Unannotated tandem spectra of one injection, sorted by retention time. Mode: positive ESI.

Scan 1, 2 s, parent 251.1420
Product m/z:
204.1045; 148.0781; 203.1086; 104.0713; 147.0820; 186.0941; 89.9441; 126.8671; 196.8469; 94.0703
int:
100; 70; 33; 21; 16; 13; 13; 9; 9; 8

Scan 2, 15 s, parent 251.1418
Product m/z:
204.1041; 148.0779; 203.1076; 104.0710; 147.0813; 89.9430; 186.0929; 140.1773; 150.8761; 141.1535
int:
100; 66; 30; 18; 16; 8; 8; 7; 6; 6

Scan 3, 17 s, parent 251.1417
Product m/z:
204.1036; 148.0775; 203.1075; 147.0812; 104.0708; 186.0930; 158.8381; 124.9453; 198.1332; 119.8865
int:
100; 75; 28; 18; 17; 13; 7; 6; 6; 6

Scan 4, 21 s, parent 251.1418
Product m/z:
204.1036; 148.0775; 203.1074; 147.0810; 104.0707; 89.9439; 186.0934; 77.0009; 119.0923; 185.9017
int:
100; 73; 27; 18; 17; 10; 7; 7; 7; 7

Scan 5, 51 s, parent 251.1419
Product m/z:
204.1038; 148.0776; 203.1071; 104.0706; 147.0813; 89.9406; 74.9658; 137.8288; 215.1095; 248.9819
int:
100; 67; 22; 21; 19; 9; 8; 8; 8; 7

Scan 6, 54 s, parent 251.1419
Product m/z:
204.1034; 148.0775; 203.1073; 147.0812; 104.0706; 215.1189; 89.9417; 216.1026; 231.8332; 196.2374
int:
100; 66; 20; 16; 16; 7; 7; 6; 6; 6

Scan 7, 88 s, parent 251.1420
Product m/z:
204.1039; 148.0777; 203.1080; 104.0707; 147.0815; 186.0936; 111.1097; 71.0168; 64.0263; 233.9804
int:
100; 73; 22; 16; 14; 11; 6; 6; 5; 4

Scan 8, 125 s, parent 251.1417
Product m/z:
204.1037; 148.0775; 203.1073; 104.0708; 147.0811; 89.9395; 186.0931; 62.0827; 191.1337; 143.8617
int:
100; 65; 26; 22; 10; 9; 8; 7; 7; 6

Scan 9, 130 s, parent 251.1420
Product m/z:
204.1039; 148.0777; 147.0811; 203.1076; 104.0705; 186.0934; 89.9384; 126.8662; 157.8833; 169.1274
int:
100; 75; 19; 17; 17; 11; 10; 8; 8; 8

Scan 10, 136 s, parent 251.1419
Product m/z:
204.1036; 148.0776; 203.1073; 104.0706; 147.0809; 89.9395; 71.0165; 65.9450; 111.1031; 96.8878
int:
100; 69; 28; 18; 16; 13; 10; 8; 7; 7

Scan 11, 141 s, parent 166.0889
Product m/z:
84.9598; 125.9864; 143.9969; 139.0868; 162.0074; 102.9705; 130.0674
int:
100; 42; 40; 19; 7; 5; 4

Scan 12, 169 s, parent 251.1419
Product m/z:
204.1037; 148.0777; 203.1077; 104.0708; 147.0815; 89.9381; 186.0931; 143.8643; 217.8421; 167.1897
int:
100; 63; 17; 17; 10; 7; 7; 6; 6; 6

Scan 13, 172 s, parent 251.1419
Product m/z:
204.1038; 148.0776; 203.1074; 104.0708; 147.0813; 186.0934; 71.0165; 69.9254; 202.2538; 137.9459
int:
100; 70; 24; 19; 17; 9; 7; 6; 6; 6

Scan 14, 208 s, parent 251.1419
Product m/z:
204.1039; 148.0777; 203.1072; 147.0814; 104.0709; 186.0932; 89.9360; 244.8370; 106.0999; 190.2439
int:
100; 72; 24; 21; 20; 13; 10; 7; 6; 6

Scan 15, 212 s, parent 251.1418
Product m/z:
204.1039; 148.0777; 203.1071; 147.0813; 104.0709; 186.0936; 68.8891; 241.8764; 138.8909; 191.9959
int:
100; 63; 20; 18; 13; 10; 6; 6; 6; 6

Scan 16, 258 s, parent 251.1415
Product m/z:
204.1039; 148.0779; 203.1079; 147.0814; 186.0932; 104.0710; 92.0984; 151.0393; 123.0223; 225.1008
int:
100; 67; 24; 14; 13; 11; 8; 8; 7; 7

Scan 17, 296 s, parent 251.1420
Product m/z:
204.1037; 148.0777; 203.1076; 151.0392; 104.0709; 147.0813; 89.9367; 71.0166; 186.0935; 162.9998
int:
100; 77; 25; 22; 21; 19; 11; 8; 8; 8

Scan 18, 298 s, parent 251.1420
Product m/z:
204.1039; 148.0778; 203.1074; 104.0707; 147.0816; 151.0389; 89.9362; 125.9060; 189.1559; 187.8252
int:
100; 76; 25; 19; 15; 14; 13; 9; 8; 7

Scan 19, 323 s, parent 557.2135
Product m/z:
511.2066; 339.0966; 284.0658; 512.2100; 321.0857; 373.4059; 389.7781; 252.2854; 274.3372
int:
100; 37; 9; 7; 5; 4; 4; 4; 3

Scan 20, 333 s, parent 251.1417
Product m/z:
204.1043; 148.0779; 203.1077; 147.0818; 104.0710; 89.9368; 186.0940; 204.1392; 197.0613; 228.7629
int:
100; 71; 18; 14; 12; 10; 10; 9; 7; 6

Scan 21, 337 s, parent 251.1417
Product m/z:
204.1043; 148.0780; 203.1080; 147.0818; 204.1389; 104.0712; 186.0940; 89.9372; 201.1586; 212.7968
int:
100; 69; 23; 15; 14; 14; 10; 8; 7; 6

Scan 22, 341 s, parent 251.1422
Product m/z:
204.1044; 148.0781; 203.1078; 104.0711; 147.0817; 164.0709; 204.1387; 186.0941; 89.9370; 231.8977
int:
100; 85; 29; 23; 18; 16; 14; 12; 10; 7

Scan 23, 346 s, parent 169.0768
Product m/z:
169.0765; 84.9601; 51.0148; 143.8545; 141.8841; 71.0169; 149.8383; 72.0976; 103.0329; 123.9828
int:
100; 17; 6; 5; 5; 5; 5; 5; 5; 4

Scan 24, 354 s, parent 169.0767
Product m/z:
169.0765; 89.9383; 166.0487; 84.9603; 90.8936; 97.9828; 140.9466; 138.0951; 72.9655; 69.0276
int:
100; 10; 6; 5; 5; 5; 5; 5; 4; 4

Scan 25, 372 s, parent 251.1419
Product m/z:
204.1043; 148.0782; 203.1080; 147.0816; 104.0710; 174.0555; 186.0940; 89.9387; 65.0407; 134.0454
int:
100; 54; 25; 14; 13; 8; 8; 6; 5; 5

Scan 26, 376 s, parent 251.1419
Product m/z:
174.0555; 204.1045; 146.0606; 148.0781; 158.0453; 203.1079; 192.0665; 104.0711; 94.0656; 88.0397
int:
100; 25; 15; 15; 8; 6; 5; 5; 4; 4

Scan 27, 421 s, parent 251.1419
Product m/z:
204.1045; 148.0781; 174.0554; 203.1078; 147.0818; 104.0712; 89.9382; 83.9790; 152.9765; 56.9907
int:
100; 77; 31; 24; 21; 19; 11; 7; 7; 7

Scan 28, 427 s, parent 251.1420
Product m/z:
204.1045; 148.0781; 174.0560; 203.1080; 104.0712; 147.0818; 186.0942; 98.9847; 162.1085; 89.9384
int:
100; 82; 28; 24; 18; 17; 15; 8; 8; 8

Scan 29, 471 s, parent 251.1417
Product m/z:
204.1046; 148.0782; 203.1081; 147.0819; 104.0714; 125.8942; 100.0191; 89.9378; 66.0908; 65.0041
int:
100; 65; 21; 12; 11; 8; 7; 6; 6; 6

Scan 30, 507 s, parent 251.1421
Product m/z:
204.1046; 148.0782; 203.1081; 147.0819; 104.0711; 186.0940; 89.9370; 76.0589; 183.1082; 148.0414
int:
100; 81; 23; 22; 17; 11; 10; 8; 7; 7

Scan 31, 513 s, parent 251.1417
Product m/z:
204.1047; 148.0782; 203.1084; 186.0947; 147.0819; 104.0712; 89.9364; 119.9254; 125.9107; 216.1058
int:
100; 64; 27; 17; 16; 15; 7; 7; 7; 7

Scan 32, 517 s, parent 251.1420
Product m/z:
204.1047; 148.0783; 147.0820; 203.1076; 104.0709; 186.0940; 126.8683; 89.9358; 174.0558; 207.0691
int:
100; 78; 26; 21; 18; 12; 9; 9; 9; 8

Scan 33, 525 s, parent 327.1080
Product m/z:
281.1028; 206.0342; 224.0448; 251.0011; 284.0673; 174.9930; 98.9846; 299.1121; 89.9379; 259.7205
int:
100; 26; 23; 17; 10; 8; 7; 5; 5; 4

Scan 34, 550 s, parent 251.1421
Product m/z:
204.1046; 148.0781; 203.1080; 104.0712; 186.0941; 147.0816; 216.1042; 89.9369; 174.0575; 126.1609
int:
100; 80; 23; 14; 13; 13; 9; 8; 7; 6

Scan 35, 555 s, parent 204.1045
Product m/z:
148.0782; 147.0819; 89.9366; 125.9077; 186.0950; 58.0020; 86.9478; 125.9031; 91.0807; 60.0094
int:
100; 17; 11; 7; 7; 6; 6; 6; 6; 6

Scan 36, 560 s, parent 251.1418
Product m/z:
204.1048; 148.0782; 203.1080; 104.0712; 147.0819; 89.9369; 216.1046; 213.2063; 143.8704; 245.2162
int:
100; 63; 28; 18; 17; 9; 7; 6; 6; 6

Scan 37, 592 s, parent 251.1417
Product m/z:
204.1046; 148.0782; 203.1085; 104.0713; 147.0821; 186.0946; 126.8683; 216.1026; 219.9813; 159.9049
int:
100; 63; 20; 15; 12; 9; 8; 8; 7; 7

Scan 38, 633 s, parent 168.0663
Product m/z:
84.9602; 125.9869; 143.9975; 168.0661; 102.9709; 162.0082; 126.9903
int:
100; 43; 41; 11; 6; 5; 3

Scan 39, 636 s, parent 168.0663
Product m/z:
84.9602; 125.9869; 143.9975; 168.0664; 162.0080; 102.9710
int:
100; 42; 41; 15; 5; 5

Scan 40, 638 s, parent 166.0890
Product m/z:
84.9602; 125.9869; 143.9975; 162.0084; 102.9709
int:
100; 40; 37; 6; 5

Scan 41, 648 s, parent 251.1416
Product m/z:
204.1046; 148.0781; 203.1085; 104.0711; 147.0818; 186.0941; 89.9328; 71.0168; 94.8549; 125.8994
int:
100; 63; 23; 22; 15; 12; 9; 9; 9; 9

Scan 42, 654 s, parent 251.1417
Product m/z:
204.1047; 148.0781; 203.1079; 147.0818; 104.0714; 186.0943; 143.8723; 182.2184; 147.0614; 228.9565
int:
100; 66; 23; 22; 15; 8; 8; 8; 7; 7

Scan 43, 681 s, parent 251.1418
Product m/z:
204.1045; 148.0781; 104.0712; 203.1082; 147.0817; 186.0943; 241.8460; 185.0986; 125.8999; 127.0136
int:
100; 60; 20; 17; 12; 8; 7; 7; 6; 6

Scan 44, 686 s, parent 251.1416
Product m/z:
204.1046; 148.0783; 203.1079; 147.0819; 104.0713; 186.0942; 89.9356; 71.0166; 88.1077; 148.1491
int:
100; 57; 19; 19; 17; 10; 9; 8; 8; 7

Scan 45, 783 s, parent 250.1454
Product m/z:
182.0502; 204.1047; 148.0781; 194.0500; 203.1080; 147.0819; 89.9339; 90.0021; 186.0942; 247.0126
int:
100; 49; 37; 31; 18; 13; 10; 8; 7; 6

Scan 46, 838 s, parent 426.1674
Product m/z:
305.0930; 287.0825; 284.0667; 389.7435; 389.7170; 373.4228; 252.3159; 257.2515; 290.3430; 203.8301
int:
100; 27; 13; 9; 8; 6; 6; 6; 5; 5

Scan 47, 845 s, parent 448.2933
Product m/z:
136.0624; 277.2169; 295.2276; 389.7831; 284.0664; 257.2777; 373.4464; 249.9912; 401.0363; 270.0880
int:
100; 31; 24; 20; 19; 12; 9; 9; 7; 7

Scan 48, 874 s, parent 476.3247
Product m/z:
164.0938; 284.0666; 389.8082; 418.7090; 472.6797; 257.2761; 264.7619; 189.7782; 249.0094; 257.3183
int:
100; 20; 17; 10; 9; 7; 7; 7; 7; 6

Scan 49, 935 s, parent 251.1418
Product m/z:
204.1045; 148.0782; 104.0708; 186.0939; 203.1083; 147.0819; 143.8741; 238.0544; 119.9234; 247.1560
int:
100; 62; 18; 17; 17; 14; 10; 8; 8; 7

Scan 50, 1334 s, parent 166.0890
Product m/z:
84.9602; 125.9868; 143.9974; 162.0079; 102.9708; 89.9350
int:
100; 41; 39; 7; 5; 4

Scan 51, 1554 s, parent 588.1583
Product m/z:
467.0846; 284.0657; 389.7828; 257.2728; 335.1715; 413.6738; 418.6724; 468.0934; 257.2160; 257.2930
int:
100; 16; 9; 5; 5; 5; 5; 5; 5; 5

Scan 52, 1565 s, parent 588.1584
Product m/z:
467.0847; 284.0671; 389.8043; 472.6600; 257.3026; 418.6889; 252.2928; 453.3773; 389.8376; 515.7067
int:
100; 14; 8; 7; 7; 6; 6; 5; 4; 4

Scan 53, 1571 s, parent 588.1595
Product m/z:
467.0846; 284.0673; 389.7851; 335.1703; 418.6692; 448.5081; 257.2962; 586.1174; 373.4424; 252.2845
int:
100; 18; 12; 7; 7; 6; 5; 5; 5; 5

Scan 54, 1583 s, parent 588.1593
Product m/z:
467.0846; 284.0668; 252.2902; 389.7799; 418.6831; 468.0847; 448.5155; 335.1769; 389.7413; 228.7343
int:
100; 16; 8; 7; 6; 6; 6; 5; 5; 5

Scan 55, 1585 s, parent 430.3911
Product m/z:
311.2951; 312.2988; 284.0675; 389.7929; 418.6781; 389.8127
int:
100; 20; 7; 4; 3; 3

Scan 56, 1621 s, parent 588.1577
Product m/z:
467.0846; 284.0662; 389.7542; 389.7650; 252.2803; 257.2679; 448.4977; 418.7047; 227.8696; 257.2440
int:
100; 13; 7; 7; 6; 6; 5; 5; 4; 4

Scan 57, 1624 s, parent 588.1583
Product m/z:
467.0849; 284.0676; 389.7801; 257.3074; 468.0852; 537.7421; 257.2343; 448.4870; 418.6599; 556.0939
int:
100; 13; 13; 5; 5; 5; 5; 5; 4; 4

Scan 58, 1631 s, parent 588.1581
Product m/z:
467.0845; 284.0673; 389.7320; 448.4856; 389.7031; 468.0893; 418.7080; 257.3141; 454.6917; 457.1671
int:
100; 15; 9; 6; 5; 5; 5; 5; 4; 4

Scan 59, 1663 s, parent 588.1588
Product m/z:
467.0847; 284.0665; 389.7141; 472.6519; 257.2684; 389.6720; 335.1761; 586.1682; 542.7128; 404.8376
int:
100; 13; 9; 6; 5; 4; 4; 4; 4; 4

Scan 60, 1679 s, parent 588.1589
Product m/z:
467.0846; 284.0662; 389.7845; 257.2878; 468.0876; 257.2382; 213.1009; 548.9056; 548.7337; 283.7760
int:
100; 12; 8; 6; 5; 5; 4; 4; 4; 4

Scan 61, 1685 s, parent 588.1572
Product m/z:
467.0846; 284.0667; 389.7650; 448.5036; 257.2706; 547.9170; 478.1938; 575.9354; 468.0014; 559.7747
int:
100; 12; 8; 6; 5; 5; 5; 4; 4; 4

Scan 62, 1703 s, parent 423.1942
Product m/z:
279.1751; 133.0654; 301.1576; 280.1786; 284.0662; 389.7509; 373.4554; 257.2467; 116.1532; 177.1625
int:
100; 56; 18; 15; 12; 9; 5; 5; 4; 4

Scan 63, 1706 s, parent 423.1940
Product m/z:
279.1750; 133.0654; 301.1568; 280.1776; 284.0667; 389.7508; 389.7811; 373.4446; 249.9918; 257.2404
int:
100; 56; 22; 13; 13; 8; 5; 5; 4; 4

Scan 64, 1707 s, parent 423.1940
Product m/z:
279.1751; 133.0654; 301.1571; 280.1785; 365.1952; 284.0664; 389.7503; 373.4418; 257.2419; 252.2813
int:
100; 46; 22; 18; 16; 12; 7; 5; 5; 4

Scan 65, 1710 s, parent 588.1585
Product m/z:
467.0846; 284.0671; 389.7647; 448.5169; 257.2327; 468.0875; 389.7876; 373.4397; 252.2930; 257.2627
int:
100; 14; 8; 6; 6; 5; 5; 4; 4; 4

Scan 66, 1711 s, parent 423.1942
Product m/z:
279.1750; 133.0655; 301.1574; 365.1942; 280.1786; 284.0669; 389.7688; 257.3183; 418.6720; 257.2754
int:
100; 51; 30; 26; 20; 18; 13; 8; 7; 6

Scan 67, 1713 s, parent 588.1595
Product m/z:
467.0847; 284.0663; 389.7771; 448.4936; 586.3613; 418.6519; 567.8196; 474.9513; 543.5801; 450.3950
int:
100; 11; 7; 5; 5; 4; 4; 4; 4; 4

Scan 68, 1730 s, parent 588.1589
Product m/z:
467.0845; 468.0876; 284.0667; 389.7880; 448.4776; 472.6638; 257.1512; 257.2677; 252.2652; 251.8117
int:
100; 18; 13; 8; 5; 4; 4; 4; 3; 3

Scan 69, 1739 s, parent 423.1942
Product m/z:
301.1572; 279.1751; 302.1607; 319.1676; 284.0671; 389.8019; 418.6807
int:
100; 38; 9; 9; 8; 5; 3

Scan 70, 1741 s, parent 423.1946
Product m/z:
301.1573; 279.1753; 302.1606; 284.0666; 319.1678; 280.1784
int:
100; 35; 12; 8; 8; 3

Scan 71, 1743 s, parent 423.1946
Product m/z:
301.1572; 279.1752; 302.1605; 365.1947; 284.0669; 280.1774; 389.7641; 319.1686; 252.2987; 373.4268
int:
100; 29; 17; 17; 14; 9; 7; 6; 5; 5

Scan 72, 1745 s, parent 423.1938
Product m/z:
301.1573; 279.1752; 284.0674; 389.7475; 302.1603; 335.1698; 144.0502; 329.6510; 407.9638; 233.0330
int:
100; 39; 22; 18; 9; 8; 7; 7; 7; 6

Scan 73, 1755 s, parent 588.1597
Product m/z:
467.0844; 284.0660; 389.7778; 448.5021; 418.6611; 373.4347; 252.2836; 249.9905; 198.0385; 257.1994
int:
100; 11; 7; 7; 6; 5; 5; 5; 4; 4

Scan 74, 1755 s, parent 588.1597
Product m/z:
467.0844; 468.0877; 284.0666; 389.7668; 537.7439; 257.2812; 448.5196; 335.1589; 350.8457; 367.8570
int:
100; 15; 12; 8; 5; 4; 4; 4; 4; 4

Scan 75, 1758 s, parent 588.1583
Product m/z:
467.0844; 284.0668; 389.7529; 389.7775; 257.2484; 448.5307; 373.4247; 257.2988; 537.7274; 252.2979
int:
100; 14; 9; 7; 6; 6; 6; 6; 5; 5

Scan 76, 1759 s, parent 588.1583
Product m/z:
467.0847; 468.0877; 284.0663; 389.7471; 257.2683; 252.2970; 249.9717; 389.7126; 537.7143; 257.2468
int:
100; 15; 10; 7; 6; 5; 5; 4; 4; 4

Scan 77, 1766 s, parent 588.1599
Product m/z:
467.0847; 284.0666; 389.7878; 335.1674; 418.6715; 373.4426; 257.2510; 389.7310; 257.3198; 208.1619
int:
100; 17; 12; 7; 7; 6; 5; 5; 5; 5

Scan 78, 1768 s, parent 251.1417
Product m/z:
204.1045; 148.0783; 203.1082; 147.0819; 104.0713; 89.9390; 186.0946; 216.1048; 157.8826; 63.0622
int:
100; 57; 28; 16; 13; 11; 9; 9; 8; 7

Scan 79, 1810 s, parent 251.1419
Product m/z:
204.1044; 148.0782; 203.1085; 147.0817; 104.0711; 186.0944; 89.9395; 208.1889; 215.1210; 104.0657
int:
100; 78; 24; 21; 18; 13; 10; 7; 7; 6

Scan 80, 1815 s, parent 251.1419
Product m/z:
204.1046; 148.0780; 203.1084; 147.0817; 104.0712; 186.0936; 134.9007; 202.0645; 76.0811; 73.9847
int:
100; 67; 22; 15; 13; 11; 7; 7; 6; 6

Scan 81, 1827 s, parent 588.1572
Product m/z:
467.0846; 284.0673; 389.7718; 418.6649; 252.2875; 389.7376; 448.5104; 258.9413; 541.2531; 277.7001
int:
100; 17; 9; 7; 7; 7; 6; 6; 5; 5

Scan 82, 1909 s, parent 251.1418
Product m/z:
204.1047; 148.0782; 203.1078; 147.0816; 104.0713; 89.9419; 186.0936; 178.1067; 58.9022; 119.9006
int:
100; 71; 26; 15; 12; 10; 9; 7; 7; 6

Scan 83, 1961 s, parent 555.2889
Product m/z:
433.2510; 434.2547; 284.0669; 252.3058; 418.6756; 257.2948; 389.8128; 389.9520; 143.8736; 411.4792
int:
100; 26; 17; 9; 8; 8; 7; 6; 6; 6

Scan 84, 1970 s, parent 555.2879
Product m/z:
433.2513; 434.2546; 284.0663; 389.7165; 448.5482; 389.7440; 389.6864; 418.7122; 257.2596; 257.2904
int:
100; 33; 24; 12; 11; 10; 9; 8; 8; 8

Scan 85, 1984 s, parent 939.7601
Product m/z:
659.5232; 660.5273; 657.5075; 339.2516; 284.0676; 658.5112; 645.9496; 389.7439; 257.2854; 389.7740
int:
100; 35; 18; 17; 13; 10; 9; 7; 6; 6

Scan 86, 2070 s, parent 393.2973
Product m/z:
281.1720; 149.0234; 284.0652; 389.7810; 150.0269; 282.1743; 249.9947; 257.3170; 389.7409; 373.4502
int:
100; 30; 25; 15; 14; 13; 10; 9; 8; 8

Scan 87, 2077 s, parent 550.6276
Product m/z:
298.3465; 299.3497; 284.0658; 389.7598; 257.2717; 257.2386; 252.2694; 257.2527; 517.4172; 257.3214
int:
100; 18; 14; 13; 6; 5; 5; 5; 5; 5

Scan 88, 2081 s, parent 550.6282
Product m/z:
298.3465; 299.3497; 284.0665; 389.7375; 296.3305; 448.5146; 257.2110; 418.6736; 373.4439; 165.0264
int:
100; 21; 13; 10; 6; 5; 5; 5; 5; 5

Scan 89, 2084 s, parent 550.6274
Product m/z:
298.3468; 299.3500; 284.0658; 389.7535; 257.2504; 296.3311; 418.6963; 389.7252; 257.3238; 404.3719
int:
100; 17; 14; 7; 6; 6; 6; 6; 5; 4

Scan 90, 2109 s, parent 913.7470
Product m/z:
615.4953; 657.5073; 616.4993; 658.5094; 284.0659; 389.7629; 645.7715; 448.4562; 809.5417; 656.4953
int:
100; 54; 27; 25; 20; 16; 14; 13; 9; 9

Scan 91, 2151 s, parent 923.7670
Product m/z:
639.4963; 641.5110; 640.4999; 319.2249; 642.5164; 284.0670; 389.7509; 645.7784; 448.4576; 472.6537
int:
100; 57; 48; 28; 23; 19; 17; 11; 9; 7

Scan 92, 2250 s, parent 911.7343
Product m/z:
615.4966; 657.5068; 616.4999; 658.5098; 655.4920; 645.7261; 284.0667; 629.4745; 656.4942; 630.4814
int:
100; 64; 37; 27; 21; 12; 11; 11; 11; 8

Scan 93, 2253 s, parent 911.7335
Product m/z:
615.4967; 657.5074; 616.5004; 658.5086; 284.0674; 655.4924; 656.4980; 389.7653; 645.7442; 321.2409
int:
100; 70; 33; 24; 15; 15; 12; 11; 10; 8

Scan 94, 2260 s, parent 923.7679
Product m/z:
639.4969; 640.5002; 641.5123; 319.2252; 642.5155; 284.0667; 389.7601; 645.7360; 809.5656; 448.4281
int:
100; 55; 53; 30; 20; 14; 9; 7; 7; 6

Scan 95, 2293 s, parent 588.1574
Product m/z:
467.0845; 284.0673; 389.7619; 252.2785; 373.4462; 366.1120
int:
100; 10; 8; 4; 4; 3

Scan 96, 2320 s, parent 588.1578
Product m/z:
467.0832; 284.0666; 448.4934; 389.7579; 418.6997; 257.2748; 472.6697; 335.8132; 389.7281; 468.0843
int:
100; 10; 6; 5; 5; 4; 4; 4; 4; 4

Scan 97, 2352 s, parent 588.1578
Product m/z:
467.0839; 468.0872; 284.0667; 389.7817; 373.4427; 252.2918; 257.2788; 257.1507; 537.7537
int:
100; 15; 10; 9; 5; 4; 4; 3; 3

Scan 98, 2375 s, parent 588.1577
Product m/z:
467.0838; 284.0664; 389.7809; 389.7375; 472.6688; 257.3211; 257.2814; 318.1511; 257.2423; 562.7362
int:
100; 14; 9; 5; 5; 5; 4; 4; 4; 4

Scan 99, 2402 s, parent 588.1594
Product m/z:
467.0824; 284.0661; 389.7509; 257.2657; 448.5014; 472.6851; 468.0867; 252.2818; 389.7073; 257.2504
int:
100; 16; 10; 8; 7; 7; 7; 7; 6; 6

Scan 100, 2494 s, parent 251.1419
Product m/z:
204.1037; 148.0776; 203.1076; 147.0813; 104.0708; 89.9484; 143.8910; 186.0936; 216.1032; 216.0463
int:
100; 77; 20; 20; 16; 12; 11; 9; 8; 8

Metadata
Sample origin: Pseudonocardia
Study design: Actinobacteria isolated from ancient polar environments were cultured and their extracts profiled by LC-MS to assess specialized metabolite potential. Each isolate has two runs, and the study compares metabolite profiles across isolates and taxa.
Strain: KRD169
Project: Awakening ancient polar Actinobacteria: diversity, evolution and specialized metabolite potential
